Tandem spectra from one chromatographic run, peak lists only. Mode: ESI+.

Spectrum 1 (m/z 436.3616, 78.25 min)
100.0965	92
103.1338	3
111.1020	2
113.1050	2
322.1836	2
323.0778	7
324.0541	5
325.0620	8
337.2695	6
361.3643	2
376.2617	7
377.2369	2
378.3704	5
380.2812	2
391.2732	100
392.1979	3
394.4381	4
395.4086	2
400.3833	4
401.2764	2
418.3859	35
419.3093	20

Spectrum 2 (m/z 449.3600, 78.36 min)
85.1151	22
100.1253	11
141.1080	83
142.0915	61
143.1365	14
149.0574	4
150.0493	4
289.1016	35
290.2335	94
291.1965	100
307.3277	11
308.1811	20
309.1852	38
361.3797	6
389.3328	12
391.3420	11
403.4295	6
405.4783	5
407.4963	3
413.4410	5
431.3927	66
433.2485	6

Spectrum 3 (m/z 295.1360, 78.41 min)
123.0742	4
135.0820	4
137.0148	3
149.0845	5
177.0875	3
179.1552	4
183.1670	3
197.1816	3
207.1422	3
221.1198	4
235.1386	11
237.0409	100
237.9776	3
239.1052	3
241.2132	3
249.1979	6
253.1965	7
259.2350	12
263.2888	3
267.2385	3
277.1660	73
278.0927	8

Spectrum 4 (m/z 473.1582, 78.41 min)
95.9100	2
100.1122	3
103.0756	12
104.0788	3
109.1007	2
116.9680	21
122.9614	2
123.0414	2
134.9787	3
139.0886	2
141.8459	2
148.1248	2
167.1546	3
184.8274	2
195.0359	100
220.8967	2
223.2748	2
237.0828	35
267.1199	4
341.1613	2
361.1564	10
417.2188	15

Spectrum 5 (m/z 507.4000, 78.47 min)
253.0615	3
295.1879	3
325.2915	4
363.4287	3
377.3343	3
393.2827	4
407.1912	4
419.4377	3
431.3936	5
433.3333	3
445.5029	3
447.3201	19
448.3491	15
449.2890	9
450.0574	10
461.2841	11
462.3267	83
471.4563	10
472.2243	5
475.3289	3
489.4057	100
490.3478	19

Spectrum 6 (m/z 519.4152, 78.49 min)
122.9973	7
264.2050	4
282.2938	5
327.1763	4
390.2417	5
403.1508	9
419.4058	5
421.3094	14
447.4008	5
457.3842	5
460.2452	20
461.3961	12
462.3293	11
470.3704	5
474.4984	8
475.4035	48
484.4102	7
485.2652	7
501.5244	13
502.4427	100
503.4670	88
511.7496	11

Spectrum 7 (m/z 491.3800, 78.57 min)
123.1387	4
255.2348	4
333.1400	4
347.2938	4
361.2308	4
391.3054	5
392.2107	16
403.2162	11
415.3456	6
417.3022	9
429.3122	4
431.3893	15
433.3213	19
435.1877	31
445.3714	5
449.4455	7
450.0504	4
455.3284	11
473.3508	100
474.4101	13
475.3282	5
482.9834	6

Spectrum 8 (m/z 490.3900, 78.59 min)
100.1297	10
181.1355	6
331.0092	6
360.3821	7
391.2695	100
401.7334	11
429.3370	6
430.3176	16
431.2491	5
432.3427	15
433.4417	7
434.3801	7
435.3006	7
445.4016	25
446.3533	6
450.0389	7
454.5112	10
455.3451	21
472.3712	90
473.3599	41
474.3335	5
481.2203	7

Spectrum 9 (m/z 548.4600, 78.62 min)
100.1123	100
101.1155	16
111.1169	3
123.1169	4
166.0301	3
169.0856	4
194.1906	3
221.9287	3
249.7445	3
303.8114	3
305.1395	4
306.1440	4
352.0932	3
421.3571	3
433.3805	3

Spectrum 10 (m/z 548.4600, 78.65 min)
137.0498	5
305.1052	21
306.1456	12
416.4627	7
418.0953	14
448.4220	21
449.3608	55
461.2136	6
472.3903	5
473.4254	5
474.7216	8
475.4527	12
488.5078	19
490.4370	6
493.0175	8
502.5239	5
503.5534	7
512.5116	7
513.3838	8
529.5458	5
530.4978	100
531.3876	36

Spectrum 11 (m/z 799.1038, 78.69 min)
95.0863	3
97.0417	3
100.1126	10
109.0999	4
146.9815	8
157.8872	3
184.0733	100
185.0763	4
244.9890	3
314.9241	3
325.2401	3
409.9049	4
429.0651	17
486.8657	3
505.6920	3
567.1057	3
574.5421	3
642.0505	3
647.5501	3
648.9019	4
690.3200	3
739.5603	4

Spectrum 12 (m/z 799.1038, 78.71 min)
184.1184	39
429.1893	10
524.5966	8
525.6228	6
529.4983	6
547.5391	7
553.4410	7
605.3491	8
657.6630	25
658.6068	11
705.6636	7
710.7832	7
737.4539	7
738.8606	7
739.7205	100
740.6702	38
741.7501	12
755.5790	10
763.6505	15
780.7758	63
781.7263	79
782.7595	8

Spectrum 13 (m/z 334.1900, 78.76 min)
97.1135	24
99.0970	16
101.0514	32
109.0218	27
111.0845	19
113.0575	35
115.1362	22
122.9874	14
149.1514	18
153.1942	11
167.1222	15
169.0236	38
171.0841	30
199.0837	10
243.1397	10
255.9326	17
274.2123	28
276.2483	16
289.2354	15
299.3340	13
316.2294	96
317.2668	100

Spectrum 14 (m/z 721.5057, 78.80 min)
183.9517	61
184.9941	11
311.0993	5
325.0632	6
477.3894	5
489.3969	7
575.4009	5
577.3665	5
591.4564	8
615.5649	5
619.4792	9
623.5305	7
645.3531	10
647.5297	5
658.8911	5
661.3799	52
663.4730	19
676.6481	6
677.5135	8
685.4546	13
703.4727	100
704.5266	14

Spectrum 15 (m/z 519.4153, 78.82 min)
267.0871	6
270.0073	5
281.0777	5
313.1451	6
417.3619	5
419.2355	7
420.3425	9
431.3737	8
443.3984	5
445.3334	6
457.4130	11
459.3141	18
460.3677	9
461.3244	25
473.3377	8
474.3526	7
475.4464	6
483.4763	14
500.5973	17
501.4280	100
502.3622	31
503.2762	13

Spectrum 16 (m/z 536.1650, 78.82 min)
100.1122	9
147.0656	5
149.0449	57
167.0554	13
221.0840	12
223.0634	10
225.0426	4
239.0952	5
281.0512	76
283.0294	1
299.0619	100
320.9195	2
326.9662	8
341.0176	10
344.9762	24
355.0686	2
359.0287	14
399.0038	2
415.0368	47
417.8571	5
476.8710	6
503.1064	2

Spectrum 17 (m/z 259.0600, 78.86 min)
109.0915	7
117.1507	9
125.0076	6
129.1127	13
149.1939	14
157.1127	18
163.0877	6
167.0680	5
171.1049	8
175.1260	10
183.1220	16
184.1183	6
185.2201	13
193.1650	10
199.1357	33
201.2141	12
213.2117	6
217.1157	65
217.9920	7
231.1390	10
241.1792	100
242.0992	48

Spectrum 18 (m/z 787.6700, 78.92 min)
183.9730	100
184.7875	5
391.3151	2
585.2756	1
605.6395	1
639.4980	1
657.0570	1
661.2435	1
699.6837	2
711.5004	2
713.6927	1
727.7362	5
728.7632	3
729.6279	5
741.7466	2
744.6345	1
745.8550	1
751.8109	3
752.7102	1
768.6843	2
769.7173	41
770.7504	7

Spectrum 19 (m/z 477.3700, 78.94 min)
122.9589	4
151.1473	5
179.1330	4
211.1518	3
255.1443	5
269.1438	4
347.2936	6
365.2354	4
389.3271	8
401.0375	4
403.2946	13
415.4202	5
417.2569	20
419.3036	15
421.4105	6
431.4745	4
434.8574	3
441.3627	10
445.1956	4
459.3461	100
460.2744	15
468.7885	5

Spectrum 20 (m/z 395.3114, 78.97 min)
111.0875	4
123.1186	11
137.1277	5
151.1165	12
165.1442	4
193.1631	8
207.2387	4
233.1744	5
263.1832	4
279.2969	4
293.2530	4
295.2562	3
307.3750	5
333.3226	5
335.1947	19
336.2124	4
337.1619	6
349.3475	6
353.1765	4
359.3339	21
377.2988	100
378.3892	11

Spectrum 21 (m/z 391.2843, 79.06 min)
113.1001	30
122.9948	1
148.9887	96
167.0019	21
233.1950	3
250.9910	1
261.1078	15
261.7224	2
279.1193	100
279.7608	6
289.2464	1
303.3040	1
331.3494	3
333.2494	1
373.3058	11
374.3070	2

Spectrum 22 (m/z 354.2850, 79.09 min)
103.0557	100
163.1027	1
175.0916	73
335.3883	1
336.3776	6
337.2535	30

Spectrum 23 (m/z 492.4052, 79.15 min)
289.1273	1
405.3380	1
419.3321	2
433.3678	4
434.8563	3
437.2970	1
447.3929	15
448.3329	100
449.3530	1
451.2709	1
457.4921	3
475.3862	17
476.3216	3
484.3669	1

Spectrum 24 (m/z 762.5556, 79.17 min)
183.9852	36
184.8814	3
505.2596	1
577.6173	2
607.4451	10
621.5598	1
663.4299	100
664.3323	4
702.2717	2
704.6952	1
726.8966	2
743.7850	1
744.6796	7
745.6160	2

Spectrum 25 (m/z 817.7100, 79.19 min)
184.0299	100
185.0398	13
186.0777	5
560.6691	1
632.6996	3
676.7810	1
677.7020	2
687.3456	2
701.7916	2
741.1250	1
754.9131	1
755.8527	1
756.9651	2
757.8071	5
758.7812	3
759.6893	5
763.8138	2
771.9846	2
782.0482	2
799.0831	5
799.7773	27
800.7594	5

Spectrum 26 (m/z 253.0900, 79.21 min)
121.0389	2
123.0510	4
137.1041	3
139.0767	2
149.1349	2
151.1030	4
165.0750	3
169.0541	10
175.1508	3
177.1334	2
179.1635	3
181.1177	3
189.0828	2
193.0372	15
195.0396	27
197.1079	3
207.1838	9
210.9451	100
217.1805	8
225.2275	2
235.1077	59
236.0131	7

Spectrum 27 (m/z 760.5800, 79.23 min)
183.9465	100
184.8565	3
281.0170	9
282.0295	5
282.9678	5
341.0501	2
371.0755	2
392.3429	2
429.1743	6
430.0594	4
431.1694	7
503.1852	6
504.2724	4
505.1065	12
506.1966	3
619.8633	3
700.4434	4
702.5135	4
724.7351	2
741.8322	3
742.7170	17
743.5616	9

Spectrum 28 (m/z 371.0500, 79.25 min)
106.0747	3
111.0115	4
128.9880	17
147.0734	17
195.0094	23
241.0876	22
253.1265	3
255.0852	3
259.1729	63
268.2452	9
269.0169	5
295.0084	9
297.2025	3
310.2851	3
311.0472	10
312.1005	3
313.2339	5
328.9903	100
352.3683	11
353.2632	39
354.1420	7
355.0803	40

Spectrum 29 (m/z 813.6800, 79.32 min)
183.9576	100
627.6173	1
628.5999	9
673.6263	1
753.8948	4
754.7545	3
755.6897	2
794.9496	3
795.7134	31
796.6766	3

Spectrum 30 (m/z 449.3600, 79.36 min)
141.1243	89
142.1043	65
143.0799	19
149.0537	6
149.9948	5
289.2438	48
290.2111	97
291.1439	100
291.7618	8
307.2805	11
308.2109	30
309.2083	46
321.3515	4
361.3082	6
389.2851	22
391.2914	14
403.4034	5
407.3919	5
430.4013	5
431.4172	67
432.3638	9
433.2218	9

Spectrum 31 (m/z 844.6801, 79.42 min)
184.0037	100
184.8946	5
605.7639	1
659.6598	4
703.7815	2
726.7063	1
759.5253	2
784.1055	1
784.9800	6
785.7058	2
786.7933	2
798.7454	2
800.7927	1
801.7543	1
803.2002	1
808.6820	1
826.7722	29
827.8461	3

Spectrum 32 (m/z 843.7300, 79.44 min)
183.9418	100
184.7993	8
393.0255	2
589.6204	2
629.4408	3
657.5208	4
681.4054	3
689.2708	2
713.4546	3
725.7473	4
731.6670	3
755.7285	4
758.7401	5
769.5764	3
782.1206	3
783.4229	10
784.7583	7
785.7572	4
786.8271	3
807.7368	4
825.7501	60
826.7511	6

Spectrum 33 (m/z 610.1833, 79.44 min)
100.1123	5
147.0657	2
149.0449	18
167.0552	3
221.0842	30
225.0422	3
239.0948	14
255.2302	2
266.9996	6
268.9771	1
281.0511	17
283.2632	10
285.0098	35
299.0620	22
311.2955	2
326.9659	2
344.9762	6
355.0699	100
359.0297	1
400.9848	14
415.0363	9
418.9957	8

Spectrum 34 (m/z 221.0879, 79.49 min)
90.9524	3
102.9525	6
104.9681	13
116.9681	10
118.9837	100
132.9993	5
136.9943	2
160.9267	2
161.0305	39
177.0480	1
179.0411	17
179.1058	1
221.0867	45

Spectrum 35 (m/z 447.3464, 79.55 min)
85.1036	17
99.0701	13
141.0446	72
148.9788	4
166.9793	1
288.0157	3
289.0872	100
289.8445	1
307.1086	29
429.4550	1
431.2053	1

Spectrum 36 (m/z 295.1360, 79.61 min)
109.1347	3
123.0565	10
137.0749	5
149.1776	6
157.1449	4
159.1238	4
165.1234	4
177.1674	3
179.1097	5
181.1021	4
183.1234	4
221.2399	3
235.2222	20
237.0909	100
249.2710	11
253.2090	8
259.2938	10
263.0984	3
267.2521	7
276.2372	4
277.1868	100
278.1219	4

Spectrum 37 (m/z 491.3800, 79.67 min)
179.1425	4
193.0691	6
269.2870	4
329.1729	4
365.2548	4
391.3391	5
392.3093	12
403.3109	14
414.9252	4
417.3034	6
431.3974	21
433.3463	9
434.3144	6
435.3003	17
445.4391	7
446.3741	4
449.4242	6
450.1110	5
455.2197	8
463.4871	6
473.3461	100
474.3291	21

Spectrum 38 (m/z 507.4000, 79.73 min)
225.0450	3
321.2312	4
335.2453	3
365.2787	3
377.3377	5
389.3496	4
405.3704	4
408.3189	3
419.3126	9
445.4897	6
447.2760	20
448.2439	13
449.3852	12
450.0109	21
451.2266	4
461.3770	16
462.3419	92
463.3842	5
471.4699	13
472.3453	3
489.3613	100
490.3511	16

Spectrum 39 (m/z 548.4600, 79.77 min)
100.1122	100
101.1153	16
106.8453	2
110.0604	4
116.1394	3
149.8911	2
159.1181	3
195.1132	3
241.7914	3
305.1370	4
306.1428	4
341.3067	5
479.3850	3

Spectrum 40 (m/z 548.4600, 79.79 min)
305.2065	11
306.1873	11
341.3393	8
362.2971	8
417.4154	6
418.3423	13
447.5233	6
448.3463	9
449.3632	45
474.3868	10
475.4701	11
487.5465	9
488.4049	18
489.3174	11
490.3195	10
491.2718	10
493.5288	6
512.2715	18
513.3233	8
530.3752	100
531.4241	51
539.6475	6

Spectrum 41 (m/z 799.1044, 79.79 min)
99.0637	3
100.1122	5
146.9817	10
151.9917	2
164.0066	3
184.0732	100
185.0770	6
186.1020	3
194.8468	2
235.7436	3
269.2091	3
299.7893	2
314.9254	4
332.7780	3
368.2467	2
427.0614	3
429.0646	22
550.0240	3
593.5923	6
739.5641	9
793.6210	2

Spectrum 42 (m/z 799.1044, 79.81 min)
183.9963	35
656.8785	5
657.6117	15
658.7006	11
681.5869	7
699.3840	6
705.5968	5
708.6432	6
711.7020	12
724.6477	7
737.8495	8
738.6917	8
739.5947	100
740.6888	40
741.5896	14
753.7937	10
755.4459	18
756.6586	7
763.7605	5
780.7469	56
781.7646	74
782.6246	7

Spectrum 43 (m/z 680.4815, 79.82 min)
90.1075	6
95.0844	6
100.1123	64
101.1161	6
123.0800	12
195.0312	9
250.0136	6
311.2930	11
430.8410	8
494.2505	30
496.2661	11
512.2677	10
517.6180	6
549.3112	22
550.3164	100
577.5536	6
593.3268	7
595.0390	7
605.3832	9
606.3796	70
662.4402	26
662.6719	6

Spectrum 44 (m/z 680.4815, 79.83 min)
325.2574	3
487.1721	4
519.2637	3
550.3609	2
563.5714	3
568.4004	8
592.5662	3
606.5134	3
608.3567	3
617.7199	3
619.8995	3
620.6296	6
621.4768	3
622.3891	4
623.3700	6
624.4265	30
627.0195	8
635.5020	4
644.6721	11
645.6808	4
662.4647	100
663.5731	28

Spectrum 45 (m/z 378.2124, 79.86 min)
97.0546	12
99.0815	20
100.0775	19
101.0863	8
109.1212	8
111.0598	9
113.0773	11
123.0377	8
141.0721	6
248.1490	10
280.3041	7
318.2578	24
319.1828	12
320.1872	7
333.3029	10
335.2047	9
336.2182	11
343.2572	19
359.3663	7
360.2631	100
361.2705	40
362.0471	7

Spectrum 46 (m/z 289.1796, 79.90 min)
106.0937	31
107.1165	13
123.0912	7
135.1420	3
171.0156	4
177.0994	7
184.1741	4
191.1613	6
215.2169	6
227.1512	5
228.2096	14
229.0648	58
230.0594	18
231.2262	9
243.1968	7
247.1552	13
248.0652	4
253.1870	9
254.1742	5
261.1745	5
271.1985	100
272.2121	32

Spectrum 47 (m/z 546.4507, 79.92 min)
307.2480	1
308.1880	1
447.3222	100
461.3307	2
483.4517	1
486.3748	1
488.3997	3
490.2668	2
510.3914	2
511.4017	2
527.6631	2
528.4365	12
529.3232	23

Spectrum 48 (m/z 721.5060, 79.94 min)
183.9767	65
184.9938	21
435.4587	8
447.5162	9
465.2305	11
477.4473	8
485.2887	16
515.4020	10
517.4844	9
547.4188	9
551.4232	9
597.6599	8
623.5424	10
633.5956	9
647.4905	11
661.4159	56
662.3126	10
663.3867	22
665.5527	9
685.7892	11
703.5312	100
704.5492	26

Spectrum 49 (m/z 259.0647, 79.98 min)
59.0913	12
117.0149	6
137.0694	11
149.1331	16
151.1931	9
157.0636	21
163.1615	14
174.1224	8
185.1857	16
199.2144	49
201.1249	11
203.2471	56
205.1199	9
213.1769	17
215.1458	27
216.1683	9
217.0639	82
224.2094	22
227.1795	16
231.0891	12
241.1382	100
242.2228	44

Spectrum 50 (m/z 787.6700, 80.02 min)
184.0312	100
185.0652	2
392.3917	2
393.2557	3
447.3644	2
489.5070	2
499.3563	1
615.6765	2
625.3177	1
646.8386	2
657.4556	2
687.5524	2
699.6383	2
711.3706	1
713.5637	2
727.6012	7
729.6407	3
751.9757	4
755.4805	2
768.7672	4
769.8306	50
770.7850	6

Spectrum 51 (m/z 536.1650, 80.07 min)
100.1122	8
147.0656	5
149.0448	59
167.0553	12
221.0842	11
223.0634	10
225.0433	4
239.0947	6
281.0511	83
283.0316	1
297.0825	1
299.0618	100
326.9655	7
341.0178	11
344.9763	22
355.0693	2
359.0285	15
399.0060	1
415.0365	46
417.8575	4
476.8690	3
503.1057	2

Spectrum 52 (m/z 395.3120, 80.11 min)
109.1049	12
123.1126	11
125.1537	5
139.1109	5
151.1190	13
165.1292	10
193.2352	10
233.2042	6
235.2829	6
251.1756	6
279.2271	6
293.2815	5
307.2366	8
319.0510	5
335.2194	26
336.1640	4
337.2628	11
349.2865	6
351.3563	7
359.4064	22
377.3358	100
378.3384	15

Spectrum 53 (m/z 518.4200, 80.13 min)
311.2048	7
357.3078	7
369.4192	7
388.2429	7
393.3012	8
419.2807	58
441.2903	6
442.3169	7
444.4662	9
445.3807	8
447.4976	12
458.4257	22
459.3132	15
460.2985	8
461.3957	9
472.7400	12
473.4496	19
482.4171	8
483.5891	15
499.5322	15
500.4417	100
501.3199	71

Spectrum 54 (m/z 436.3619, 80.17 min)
99.0136	2
113.0171	3
123.0585	3
306.1556	2
321.0777	2
322.9505	10
324.0323	8
324.9602	9
337.2904	3
362.2955	2
375.3616	2
376.3768	10
377.3831	5
378.3212	3
380.2603	4
391.3025	100
399.3057	2
400.4441	5
401.3673	2
408.2691	2
418.3610	31
419.3830	16

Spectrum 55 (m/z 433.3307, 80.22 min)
85.0870	29
99.0827	17
127.0333	60
141.0607	66
148.9836	16
208.9817	5
210.9220	4
275.0715	97
289.0711	100
293.1448	31
307.1260	26
318.9796	7
320.8833	52
321.9057	3
322.8936	32
323.8926	3
345.2365	3
373.1781	4
375.2856	3
414.4262	4
415.3154	20
416.2610	8

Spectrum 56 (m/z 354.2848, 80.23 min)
103.0626	100
175.0598	73
335.2596	1
336.3925	7
337.2182	29

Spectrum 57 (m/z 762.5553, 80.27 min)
100.1122	71
124.9998	3
184.0732	100
185.0770	4
186.0776	1
495.2657	5
551.3278	11
607.3906	8
663.4535	2

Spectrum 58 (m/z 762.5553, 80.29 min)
183.9631	31
184.9142	2
283.0825	2
505.2289	1
506.3945	2
507.1952	1
577.5703	3
607.4242	8
663.4507	100
664.0768	4
664.8667	1
702.7064	3
719.3623	1
726.9620	1
744.0457	2
744.7532	6
745.7180	2

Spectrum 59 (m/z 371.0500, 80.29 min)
106.0864	2
116.9682	15
118.9837	2
159.0151	3
161.0307	2
184.8561	1
192.8976	2
195.0361	100
237.0834	1
252.9552	2
268.9502	8
295.0021	1
310.9973	10
329.0078	11
353.0440	4
371.0550	6

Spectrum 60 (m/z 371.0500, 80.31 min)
100.0915	3
128.9779	17
146.9172	15
194.9685	20
197.0371	4
237.0709	5
241.1229	19
253.0943	3
255.1300	4
259.1207	59
268.2198	8
269.0337	5
283.2311	3
295.0351	12
297.2032	3
309.2656	5
311.0919	12
312.9768	5
328.9283	100
352.3761	10
353.1620	31
354.9128	39

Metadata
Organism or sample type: Mus musculus
MS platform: LTQ Orbitrap Velos
Material: lung
Method: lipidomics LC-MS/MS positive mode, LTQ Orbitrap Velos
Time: 7 days
Dataset: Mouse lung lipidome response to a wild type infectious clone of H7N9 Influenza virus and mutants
